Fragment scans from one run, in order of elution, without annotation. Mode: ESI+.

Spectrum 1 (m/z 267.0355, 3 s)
| m/z | rel. int. |
|---|---|
| 73.047 | 100 |
| 91.058 | 90 |
| 114.074 | 5 |
| 211.027 | 6 |
| 225.043 | 6 |
| 227.023 | 11 |
| 229.002 | 36 |
| 240.946 | 3 |
| 247.012 | 6 |
| 248.990 | 3 |
| 250.971 | 4 |
| 251.005 | 7 |
| 252.983 | 25 |
| 265.020 | 23 |
| 267.035 | 23 |

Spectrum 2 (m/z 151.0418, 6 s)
| m/z | rel. int. |
|---|---|
| 61.975 | 30 |
| 69.058 | 88 |
| 73.048 | 34 |
| 75.044 | 45 |
| 81.070 | 43 |
| 82.053 | 49 |
| 93.037 | 43 |
| 93.055 | 55 |
| 95.086 | 83 |
| 100.936 | 90 |
| 105.071 | 51 |
| 109.065 | 52 |
| 109.102 | 44 |
| 110.080 | 59 |
| 123.081 | 70 |
| 151.042 | 100 |

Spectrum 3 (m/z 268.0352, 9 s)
| m/z | rel. int. |
|---|---|
| 71.006 | 11 |
| 71.010 | 6 |
| 73.047 | 100 |
| 74.047 | 22 |
| 74.051 | 13 |
| 91.058 | 91 |
| 92.058 | 18 |
| 212.028 | 6 |
| 218.075 | 9 |
| 226.044 | 7 |
| 227.022 | 4 |
| 228.024 | 8 |
| 229.002 | 14 |
| 230.001 | 38 |
| 241.946 | 5 |
| 248.013 | 7 |
| 249.989 | 8 |
| 251.973 | 4 |
| 252.006 | 8 |
| 253.984 | 34 |
| 266.021 | 28 |
| 268.036 | 27 |

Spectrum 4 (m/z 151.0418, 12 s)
| m/z | rel. int. |
|---|---|
| 69.058 | 78 |
| 73.047 | 32 |
| 75.027 | 37 |
| 75.044 | 52 |
| 81.070 | 43 |
| 82.053 | 55 |
| 86.024 | 33 |
| 93.055 | 43 |
| 95.086 | 64 |
| 100.936 | 100 |
| 109.065 | 38 |
| 109.102 | 32 |
| 110.072 | 35 |
| 110.080 | 41 |
| 123.081 | 37 |
| 123.117 | 35 |
| 151.041 | 85 |

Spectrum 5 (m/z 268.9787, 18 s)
| m/z | rel. int. |
|---|---|
| 68.185 | 3 |
| 74.767 | 3 |
| 92.492 | 3 |
| 109.437 | 3 |
| 205.621 | 3 |
| 225.168 | 4 |
| 268.978 | 100 |

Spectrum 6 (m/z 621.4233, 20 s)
| m/z | rel. int. |
|---|---|
| 74.097 | 100 |
| 147.185 | 13 |
| 183.163 | 55 |
| 185.159 | 13 |

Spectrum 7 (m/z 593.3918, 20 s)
| m/z | rel. int. |
|---|---|
| 74.097 | 100 |
| 115.043 | 3 |
| 147.185 | 11 |
| 180.152 | 3 |
| 183.162 | 56 |
| 185.159 | 15 |
| 495.973 | 3 |
| 564.562 | 3 |

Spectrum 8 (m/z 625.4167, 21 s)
| m/z | rel. int. |
|---|---|
| 74.097 | 100 |
| 75.100 | 7 |
| 147.973 | 6 |
| 152.842 | 6 |
| 183.163 | 25 |
| 185.160 | 16 |
| 378.859 | 6 |
| 383.147 | 6 |
| 592.604 | 7 |

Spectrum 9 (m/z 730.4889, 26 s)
| m/z | rel. int. |
|---|---|
| 74.097 | 100 |
| 147.186 | 12 |
| 183.162 | 83 |
| 185.159 | 18 |
| 216.922 | 4 |
| 216.948 | 5 |
| 292.227 | 5 |
| 294.224 | 3 |
| 403.288 | 3 |

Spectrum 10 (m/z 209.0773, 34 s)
| m/z | rel. int. |
|---|---|
| 140.056 | 7 |
| 158.066 | 47 |
| 162.994 | 12 |
| 168.051 | 7 |
| 176.077 | 28 |
| 186.061 | 100 |
| 204.072 | 22 |
| 209.077 | 7 |

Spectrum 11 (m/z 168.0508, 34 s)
| m/z | rel. int. |
|---|---|
| 128.020 | 8 |
| 140.056 | 11 |
| 158.066 | 100 |
| 162.994 | 7 |

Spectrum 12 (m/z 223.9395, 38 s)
| m/z | rel. int. |
|---|---|
| 68.983 | 9 |
| 82.014 | 5 |
| 86.993 | 10 |
| 100.025 | 7 |
| 105.004 | 7 |
| 110.009 | 14 |
| 128.019 | 71 |
| 130.017 | 12 |
| 146.030 | 17 |
| 151.035 | 3 |
| 182.913 | 5 |
| 182.957 | 3 |
| 190.989 | 9 |
| 200.923 | 100 |
| 218.934 | 65 |
| 218.984 | 19 |
| 223.939 | 28 |

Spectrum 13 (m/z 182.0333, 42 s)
| m/z | rel. int. |
|---|---|
| 58.954 | 13 |
| 99.980 | 29 |
| 102.023 | 7 |
| 117.991 | 97 |
| 136.001 | 100 |
| 141.007 | 8 |
| 159.017 | 15 |

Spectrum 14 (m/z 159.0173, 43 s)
| m/z | rel. int. |
|---|---|
| 58.954 | 13 |
| 99.980 | 27 |
| 117.991 | 92 |
| 136.001 | 100 |
| 141.007 | 6 |
| 154.012 | 5 |
| 159.017 | 9 |

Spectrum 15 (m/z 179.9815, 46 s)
| m/z | rel. int. |
|---|---|
| 82.014 | 34 |
| 100.025 | 100 |
| 118.035 | 42 |
| 123.041 | 5 |
| 174.976 | 6 |
| 179.981 | 30 |

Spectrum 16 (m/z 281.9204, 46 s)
| m/z | rel. int. |
|---|---|
| 64.017 | 100 |
| 80.949 | 7 |

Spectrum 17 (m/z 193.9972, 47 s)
| m/z | rel. int. |
|---|---|
| 58.999 | 3 |
| 74.097 | 5 |
| 82.014 | 33 |
| 91.025 | 6 |
| 96.996 | 6 |
| 100.025 | 100 |
| 118.035 | 40 |
| 123.040 | 4 |
| 163.986 | 14 |
| 170.981 | 5 |
| 179.981 | 41 |
| 181.997 | 12 |
| 188.992 | 13 |
| 193.998 | 7 |

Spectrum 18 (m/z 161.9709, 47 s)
| m/z | rel. int. |
|---|---|
| 82.015 | 29 |
| 100.025 | 100 |
| 102.903 | 8 |
| 118.035 | 54 |
| 120.989 | 4 |
| 123.041 | 6 |
| 139.000 | 4 |
| 141.052 | 4 |

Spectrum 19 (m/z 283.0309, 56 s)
| m/z | rel. int. |
|---|---|
| 64.019 | 4 |
| 81.026 | 5 |
| 93.070 | 5 |
| 110.060 | 7 |
| 191.083 | 5 |
| 194.081 | 5 |
| 209.092 | 6 |
| 220.099 | 4 |
| 221.093 | 6 |
| 221.129 | 5 |
| 222.076 | 5 |
| 223.109 | 8 |
| 237.087 | 10 |
| 247.071 | 6 |
| 247.108 | 11 |
| 251.063 | 5 |
| 265.083 | 18 |
| 265.119 | 22 |
| 265.156 | 8 |
| 267.000 | 16 |
| 268.979 | 100 |
| 270.955 | 6 |

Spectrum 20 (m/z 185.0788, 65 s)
| m/z | rel. int. |
|---|---|
| 66.965 | 3 |
| 71.050 | 4 |
| 74.097 | 9 |
| 80.949 | 5 |
| 83.049 | 3 |
| 97.065 | 5 |
| 99.044 | 5 |
| 105.069 | 3 |
| 120.988 | 3 |
| 125.060 | 8 |
| 127.040 | 3 |
| 141.987 | 3 |
| 149.064 | 4 |
| 167.118 | 3 |
| 175.046 | 6 |
| 185.079 | 100 |

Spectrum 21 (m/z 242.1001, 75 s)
| m/z | rel. int. |
|---|---|
| 87.045 | 13 |
| 96.081 | 8 |
| 102.136 | 6 |
| 110.060 | 10 |
| 112.076 | 6 |
| 118.078 | 5 |
| 135.080 | 7 |
| 140.071 | 7 |
| 150.091 | 11 |
| 164.070 | 8 |
| 164.107 | 8 |
| 182.118 | 15 |
| 190.984 | 7 |
| 210.075 | 9 |
| 220.849 | 9 |
| 220.868 | 8 |
| 224.127 | 11 |
| 224.164 | 20 |
| 242.098 | 100 |

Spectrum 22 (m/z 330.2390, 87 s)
| m/z | rel. int. |
|---|---|
| 55.055 | 8 |
| 74.097 | 33 |
| 86.061 | 96 |
| 88.040 | 6 |
| 93.070 | 6 |
| 95.050 | 6 |
| 96.081 | 10 |
| 100.113 | 100 |
| 104.071 | 10 |
| 110.097 | 7 |
| 114.092 | 16 |
| 137.060 | 6 |
| 150.092 | 11 |
| 178.087 | 13 |
| 200.128 | 19 |
| 209.164 | 23 |
| 217.155 | 15 |
| 227.176 | 18 |
| 294.099 | 7 |
| 312.108 | 10 |
| 312.228 | 15 |
| 330.238 | 89 |

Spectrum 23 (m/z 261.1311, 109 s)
| m/z | rel. int. |
|---|---|
| 119.086 | 3 |
| 128.062 | 2 |
| 131.086 | 3 |
| 143.086 | 5 |
| 145.065 | 4 |
| 145.101 | 4 |
| 150.091 | 3 |
| 159.081 | 4 |
| 159.117 | 3 |
| 173.097 | 5 |
| 187.076 | 5 |
| 187.112 | 4 |
| 215.071 | 4 |
| 215.108 | 3 |
| 216.101 | 3 |
| 217.135 | 3 |
| 218.195 | 4 |
| 218.220 | 6 |
| 233.081 | 3 |
| 243.075 | 3 |
| 243.111 | 5 |
| 261.129 | 100 |

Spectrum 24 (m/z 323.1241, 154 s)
| m/z | rel. int. |
|---|---|
| 124.076 | 20 |
| 145.101 | 23 |
| 147.081 | 21 |
| 159.081 | 19 |
| 161.096 | 19 |
| 171.080 | 18 |
| 173.096 | 20 |
| 175.075 | 25 |
| 185.096 | 22 |
| 189.091 | 22 |
| 199.076 | 18 |
| 213.090 | 22 |
| 216.102 | 17 |
| 217.085 | 27 |
| 231.100 | 26 |
| 234.112 | 21 |
| 259.099 | 27 |
| 260.092 | 22 |
| 277.113 | 33 |
| 305.110 | 47 |
| 305.149 | 31 |
| 323.122 | 100 |

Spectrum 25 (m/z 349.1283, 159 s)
| m/z | rel. int. |
|---|---|
| 74.097 | 58 |
| 143.086 | 47 |
| 157.101 | 57 |
| 171.081 | 39 |
| 173.096 | 51 |
| 185.096 | 50 |
| 187.076 | 49 |
| 197.096 | 37 |
| 199.076 | 40 |
| 199.112 | 40 |
| 201.091 | 44 |
| 213.092 | 43 |
| 215.108 | 44 |
| 229.086 | 51 |
| 239.107 | 41 |
| 241.122 | 44 |
| 243.101 | 58 |
| 257.082 | 48 |
| 257.119 | 52 |
| 285.115 | 49 |
| 303.129 | 69 |
| 331.126 | 100 |

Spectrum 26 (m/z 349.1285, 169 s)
| m/z | rel. int. |
|---|---|
| 74.097 | 51 |
| 143.086 | 43 |
| 147.081 | 44 |
| 157.101 | 53 |
| 159.080 | 58 |
| 161.097 | 46 |
| 173.097 | 51 |
| 185.096 | 62 |
| 187.112 | 45 |
| 189.091 | 47 |
| 197.097 | 63 |
| 201.091 | 44 |
| 213.092 | 67 |
| 215.107 | 72 |
| 225.091 | 49 |
| 229.085 | 64 |
| 239.106 | 52 |
| 243.102 | 57 |
| 257.118 | 73 |
| 285.114 | 92 |
| 303.128 | 78 |
| 331.124 | 100 |

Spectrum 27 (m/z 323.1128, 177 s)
| m/z | rel. int. |
|---|---|
| 114.055 | 58 |
| 145.101 | 52 |
| 147.080 | 53 |
| 159.081 | 60 |
| 161.096 | 61 |
| 171.080 | 51 |
| 173.096 | 65 |
| 175.075 | 48 |
| 175.112 | 49 |
| 185.097 | 60 |
| 187.112 | 51 |
| 189.091 | 82 |
| 203.106 | 52 |
| 213.091 | 57 |
| 217.086 | 60 |
| 218.013 | 57 |
| 231.101 | 67 |
| 259.098 | 79 |
| 277.112 | 69 |
| 291.134 | 69 |
| 305.110 | 100 |
| 305.148 | 64 |

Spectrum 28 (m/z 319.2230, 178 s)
| m/z | rel. int. |
|---|---|
| 74.097 | 71 |
| 143.086 | 52 |
| 157.102 | 81 |
| 171.081 | 59 |
| 171.117 | 49 |
| 173.096 | 67 |
| 185.097 | 92 |
| 199.076 | 48 |
| 199.111 | 72 |
| 201.092 | 59 |
| 201.128 | 48 |
| 203.107 | 50 |
| 213.091 | 73 |
| 217.086 | 47 |
| 218.840 | 49 |
| 227.106 | 80 |
| 229.123 | 47 |
| 231.102 | 47 |
| 245.118 | 57 |
| 255.103 | 58 |
| 273.115 | 100 |
| 301.113 | 65 |

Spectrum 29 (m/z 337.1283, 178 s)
| m/z | rel. int. |
|---|---|
| 74.097 | 37 |
| 145.101 | 40 |
| 147.080 | 43 |
| 157.101 | 52 |
| 159.080 | 61 |
| 159.116 | 39 |
| 173.096 | 58 |
| 175.075 | 41 |
| 185.096 | 60 |
| 189.091 | 62 |
| 199.113 | 39 |
| 201.091 | 42 |
| 203.070 | 42 |
| 203.106 | 45 |
| 217.085 | 51 |
| 227.108 | 42 |
| 231.103 | 47 |
| 273.114 | 65 |
| 277.115 | 37 |
| 291.130 | 63 |
| 301.108 | 43 |
| 319.126 | 100 |

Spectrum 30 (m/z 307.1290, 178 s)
| m/z | rel. int. |
|---|---|
| 74.097 | 23 |
| 124.076 | 27 |
| 140.070 | 25 |
| 143.085 | 20 |
| 145.102 | 32 |
| 157.101 | 21 |
| 159.080 | 24 |
| 161.097 | 26 |
| 170.081 | 20 |
| 171.117 | 24 |
| 173.096 | 39 |
| 187.075 | 26 |
| 187.112 | 25 |
| 189.091 | 22 |
| 201.090 | 33 |
| 215.070 | 20 |
| 215.106 | 39 |
| 243.103 | 28 |
| 261.117 | 37 |
| 289.115 | 29 |
| 289.153 | 22 |
| 307.125 | 100 |

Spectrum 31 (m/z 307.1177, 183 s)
| m/z | rel. int. |
|---|---|
| 105.070 | 41 |
| 131.086 | 46 |
| 143.086 | 46 |
| 145.101 | 61 |
| 147.080 | 44 |
| 157.101 | 53 |
| 159.081 | 59 |
| 159.118 | 50 |
| 161.096 | 50 |
| 171.116 | 40 |
| 173.097 | 97 |
| 175.112 | 40 |
| 187.075 | 54 |
| 187.111 | 51 |
| 189.091 | 41 |
| 201.091 | 83 |
| 215.106 | 100 |
| 219.101 | 43 |
| 243.102 | 71 |
| 261.116 | 76 |
| 289.113 | 86 |
| 289.153 | 46 |

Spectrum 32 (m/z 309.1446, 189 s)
| m/z | rel. int. |
|---|---|
| 119.086 | 32 |
| 131.086 | 33 |
| 145.101 | 35 |
| 147.081 | 31 |
| 161.096 | 34 |
| 173.096 | 36 |
| 175.075 | 37 |
| 175.112 | 33 |
| 189.090 | 44 |
| 191.106 | 28 |
| 201.091 | 32 |
| 203.070 | 31 |
| 203.106 | 38 |
| 217.086 | 44 |
| 217.122 | 27 |
| 218.118 | 35 |
| 245.081 | 30 |
| 245.116 | 35 |
| 246.113 | 46 |
| 263.134 | 28 |
| 291.131 | 58 |
| 309.144 | 100 |

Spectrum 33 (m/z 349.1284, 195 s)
| m/z | rel. int. |
|---|---|
| 157.102 | 26 |
| 159.081 | 26 |
| 161.096 | 22 |
| 169.102 | 24 |
| 171.117 | 25 |
| 173.097 | 31 |
| 185.096 | 31 |
| 187.077 | 25 |
| 197.097 | 37 |
| 199.111 | 21 |
| 201.091 | 24 |
| 211.113 | 28 |
| 215.107 | 43 |
| 229.086 | 27 |
| 229.123 | 24 |
| 239.107 | 21 |
| 243.100 | 36 |
| 257.118 | 37 |
| 285.113 | 42 |
| 303.126 | 41 |
| 331.122 | 42 |
| 349.133 | 100 |

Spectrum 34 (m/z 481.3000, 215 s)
| m/z | rel. int. |
|---|---|
| 74.097 | 13 |
| 83.050 | 2 |
| 329.141 | 3 |
| 376.221 | 3 |
| 417.248 | 47 |
| 449.273 | 82 |
| 481.304 | 100 |

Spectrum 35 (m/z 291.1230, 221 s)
| m/z | rel. int. |
|---|---|
| 131.086 | 55 |
| 143.086 | 63 |
| 145.101 | 61 |
| 157.102 | 99 |
| 159.081 | 61 |
| 159.117 | 55 |
| 161.096 | 56 |
| 171.117 | 68 |
| 173.096 | 53 |
| 175.112 | 49 |
| 185.097 | 72 |
| 189.091 | 56 |
| 190.087 | 73 |
| 199.112 | 81 |
| 202.123 | 53 |
| 203.104 | 59 |
| 217.085 | 48 |
| 217.121 | 60 |
| 227.107 | 73 |
| 231.103 | 50 |
| 245.119 | 100 |
| 273.116 | 68 |

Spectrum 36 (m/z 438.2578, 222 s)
| m/z | rel. int. |
|---|---|
| 74.097 | 5 |
| 278.184 | 10 |
| 377.205 | 22 |
| 406.231 | 100 |
| 438.258 | 43 |

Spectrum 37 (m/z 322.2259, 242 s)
| m/z | rel. int. |
|---|---|
| 57.071 | 9 |
| 69.034 | 4 |
| 69.071 | 5 |
| 74.097 | 100 |
| 111.044 | 4 |
| 119.085 | 4 |
| 123.081 | 4 |
| 128.071 | 5 |
| 145.101 | 4 |
| 157.101 | 4 |
| 159.117 | 4 |
| 204.116 | 35 |
| 212.115 | 3 |
| 216.107 | 7 |
| 230.122 | 5 |
| 232.110 | 86 |
| 249.136 | 15 |
| 258.117 | 6 |
| 262.109 | 5 |
| 276.126 | 10 |
| 304.119 | 8 |
| 304.157 | 8 |

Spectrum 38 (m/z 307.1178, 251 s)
| m/z | rel. int. |
|---|---|
| 105.070 | 41 |
| 131.086 | 41 |
| 143.086 | 41 |
| 145.102 | 71 |
| 157.101 | 69 |
| 159.081 | 60 |
| 159.117 | 65 |
| 171.117 | 46 |
| 173.096 | 94 |
| 175.112 | 52 |
| 187.112 | 87 |
| 189.091 | 42 |
| 192.102 | 68 |
| 199.112 | 42 |
| 201.091 | 93 |
| 215.106 | 100 |
| 219.100 | 47 |
| 243.102 | 76 |
| 247.098 | 41 |
| 261.114 | 88 |
| 261.150 | 41 |
| 289.111 | 55 |

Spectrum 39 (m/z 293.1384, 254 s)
| m/z | rel. int. |
|---|---|
| 96.045 | 96 |
| 119.086 | 55 |
| 131.086 | 52 |
| 133.101 | 53 |
| 145.102 | 65 |
| 159.080 | 74 |
| 159.117 | 84 |
| 161.096 | 54 |
| 166.123 | 85 |
| 166.159 | 64 |
| 173.096 | 74 |
| 187.075 | 52 |
| 187.112 | 100 |
| 201.091 | 73 |
| 201.126 | 57 |
| 215.106 | 51 |
| 229.122 | 80 |
| 233.114 | 57 |
| 247.096 | 57 |
| 247.133 | 73 |
| 248.128 | 86 |
| 275.131 | 70 |

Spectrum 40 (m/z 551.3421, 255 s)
| m/z | rel. int. |
|---|---|
| 490.290 | 16 |
| 519.316 | 100 |
| 551.341 | 31 |

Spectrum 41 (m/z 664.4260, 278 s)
| m/z | rel. int. |
|---|---|
| 74.097 | 8 |
| 457.316 | 4 |
| 504.351 | 11 |
| 603.370 | 7 |
| 632.399 | 100 |
| 632.517 | 4 |
| 664.426 | 29 |

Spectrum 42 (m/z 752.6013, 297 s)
| m/z | rel. int. |
|---|---|
| 83.086 | 4 |
| 100.113 | 34 |
| 111.045 | 3 |
| 128.071 | 5 |
| 139.087 | 4 |
| 182.154 | 11 |
| 209.165 | 34 |
| 210.149 | 41 |
| 226.191 | 7 |
| 227.176 | 4 |
| 228.160 | 5 |
| 309.254 | 4 |
| 326.280 | 7 |
| 336.228 | 7 |
| 435.331 | 7 |
| 436.317 | 3 |
| 452.358 | 5 |
| 552.448 | 4 |
| 661.501 | 21 |
| 679.512 | 100 |

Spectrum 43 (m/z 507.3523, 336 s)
| m/z | rel. int. |
|---|---|
| 74.097 | 16 |
| 75.100 | 3 |
| 475.326 | 89 |
| 475.405 | 3 |
| 507.352 | 100 |

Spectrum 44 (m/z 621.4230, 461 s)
| m/z | rel. int. |
|---|---|
| 67.029 | 5 |
| 74.097 | 100 |
| 84.921 | 5 |
| 183.162 | 42 |
| 185.160 | 11 |
| 219.069 | 12 |
| 219.095 | 16 |

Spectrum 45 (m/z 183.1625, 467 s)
| m/z | rel. int. |
|---|---|
| 56.943 | 4 |
| 57.071 | 8 |
| 72.938 | 5 |
| 74.097 | 100 |
| 81.071 | 4 |
| 95.086 | 5 |
| 98.985 | 3 |
| 113.964 | 24 |
| 123.081 | 5 |
| 131.975 | 11 |
| 137.097 | 3 |
| 139.984 | 3 |
| 155.086 | 4 |
| 155.975 | 3 |
| 159.946 | 5 |
| 159.970 | 5 |
| 168.093 | 6 |

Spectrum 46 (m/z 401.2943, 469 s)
| m/z | rel. int. |
|---|---|
| 74.097 | 100 |
| 119.086 | 4 |
| 147.081 | 4 |
| 147.115 | 3 |
| 147.186 | 4 |
| 159.118 | 3 |
| 183.163 | 11 |
| 185.131 | 3 |
| 218.794 | 10 |
| 241.123 | 3 |
| 249.166 | 3 |
| 269.152 | 3 |
| 295.170 | 4 |

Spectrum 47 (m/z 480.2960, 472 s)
| m/z | rel. int. |
|---|---|
| 57.071 | 10 |
| 74.097 | 100 |
| 217.272 | 16 |
| 303.322 | 4 |

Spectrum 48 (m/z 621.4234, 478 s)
| m/z | rel. int. |
|---|---|
| 74.097 | 100 |
| 147.186 | 12 |
| 183.162 | 44 |
| 185.160 | 10 |
| 303.311 | 5 |
| 303.342 | 7 |
| 313.031 | 4 |
| 320.285 | 4 |
| 421.804 | 6 |
| 605.500 | 4 |

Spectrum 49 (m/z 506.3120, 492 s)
| m/z | rel. int. |
|---|---|
| 57.071 | 11 |
| 74.097 | 100 |
| 111.176 | 3 |
| 217.545 | 14 |
| 303.319 | 4 |

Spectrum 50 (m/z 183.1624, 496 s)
| m/z | rel. int. |
|---|---|
| 56.943 | 3 |
| 57.071 | 10 |
| 72.938 | 5 |
| 74.097 | 100 |
| 81.070 | 3 |
| 95.086 | 4 |
| 113.964 | 21 |
| 118.968 | 4 |
| 131.975 | 10 |
| 141.958 | 4 |
| 155.085 | 4 |
| 159.945 | 5 |
| 159.970 | 5 |
| 168.093 | 5 |

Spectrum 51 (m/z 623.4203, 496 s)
| m/z | rel. int. |
|---|---|
| 74.097 | 100 |
| 75.100 | 5 |
| 114.054 | 3 |
| 147.185 | 8 |
| 149.063 | 4 |
| 162.161 | 3 |
| 183.163 | 34 |
| 185.159 | 19 |
| 455.982 | 3 |
| 623.426 | 6 |

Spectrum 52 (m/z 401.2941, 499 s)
| m/z | rel. int. |
|---|---|
| 74.097 | 100 |
| 121.102 | 3 |
| 173.096 | 3 |
| 183.163 | 11 |
| 217.184 | 15 |
| 303.329 | 6 |

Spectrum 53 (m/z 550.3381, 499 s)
| m/z | rel. int. |
|---|---|
| 53.756 | 3 |
| 57.070 | 10 |
| 74.097 | 100 |
| 117.815 | 3 |
| 217.447 | 20 |
| 303.350 | 3 |

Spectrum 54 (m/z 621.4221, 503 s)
| m/z | rel. int. |
|---|---|
| 74.097 | 100 |
| 147.186 | 7 |
| 183.162 | 41 |
| 185.160 | 8 |
| 621.418 | 60 |

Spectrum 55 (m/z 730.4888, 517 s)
| m/z | rel. int. |
|---|---|
| 74.097 | 100 |
| 131.946 | 3 |
| 147.186 | 14 |
| 183.163 | 72 |
| 185.159 | 18 |
| 267.177 | 3 |
| 274.727 | 3 |
| 292.229 | 4 |

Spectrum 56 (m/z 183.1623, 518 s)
| m/z | rel. int. |
|---|---|
| 57.071 | 9 |
| 69.070 | 3 |
| 72.937 | 7 |
| 74.097 | 100 |
| 81.071 | 3 |
| 97.969 | 4 |
| 113.964 | 22 |
| 131.974 | 9 |
| 141.959 | 3 |
| 155.085 | 4 |
| 159.945 | 4 |
| 168.093 | 4 |

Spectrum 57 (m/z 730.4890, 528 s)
| m/z | rel. int. |
|---|---|
| 60.903 | 3 |
| 74.097 | 100 |
| 147.186 | 18 |
| 179.864 | 3 |
| 183.162 | 77 |
| 185.159 | 19 |
| 198.097 | 4 |
| 219.243 | 11 |
| 292.227 | 8 |
| 401.006 | 4 |
| 403.292 | 4 |

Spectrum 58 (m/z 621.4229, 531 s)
| m/z | rel. int. |
|---|---|
| 74.097 | 100 |
| 147.186 | 11 |
| 183.163 | 53 |
| 185.159 | 14 |
| 303.326 | 4 |

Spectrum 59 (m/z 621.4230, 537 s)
| m/z | rel. int. |
|---|---|
| 74.097 | 100 |
| 75.925 | 3 |
| 147.186 | 9 |
| 183.162 | 47 |
| 185.160 | 10 |
| 218.140 | 14 |
| 292.981 | 3 |
| 303.320 | 4 |

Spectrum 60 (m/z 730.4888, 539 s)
| m/z | rel. int. |
|---|---|
| 74.097 | 100 |
| 147.186 | 11 |
| 183.162 | 91 |
| 185.159 | 19 |
| 224.961 | 5 |
| 292.228 | 5 |
| 398.844 | 3 |
| 401.295 | 3 |

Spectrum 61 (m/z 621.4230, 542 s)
| m/z | rel. int. |
|---|---|
| 74.097 | 100 |
| 147.186 | 9 |
| 183.162 | 51 |
| 185.160 | 13 |

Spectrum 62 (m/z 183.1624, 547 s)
| m/z | rel. int. |
|---|---|
| 57.071 | 13 |
| 71.050 | 4 |
| 72.938 | 5 |
| 74.097 | 100 |
| 81.071 | 3 |
| 90.948 | 3 |
| 95.086 | 4 |
| 97.969 | 4 |
| 105.034 | 65 |
| 109.102 | 3 |
| 113.964 | 24 |
| 118.967 | 4 |
| 123.117 | 3 |
| 131.975 | 10 |
| 155.085 | 7 |
| 159.969 | 6 |
| 168.093 | 3 |

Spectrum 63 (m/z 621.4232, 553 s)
| m/z | rel. int. |
|---|---|
| 57.071 | 3 |
| 74.097 | 100 |
| 100.113 | 3 |
| 147.185 | 10 |
| 183.162 | 44 |
| 185.160 | 8 |
| 221.882 | 5 |

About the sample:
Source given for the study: environmental samples
Instrument: Q Exactive HF
Preparation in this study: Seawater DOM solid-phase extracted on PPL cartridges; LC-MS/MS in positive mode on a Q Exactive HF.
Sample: material: seawater dissolved organic matter; setting: incubation experiment E3; extract: PPL solid-phase extraction; method: LC-MS/MS positive mode, Q Exactive HF
Project: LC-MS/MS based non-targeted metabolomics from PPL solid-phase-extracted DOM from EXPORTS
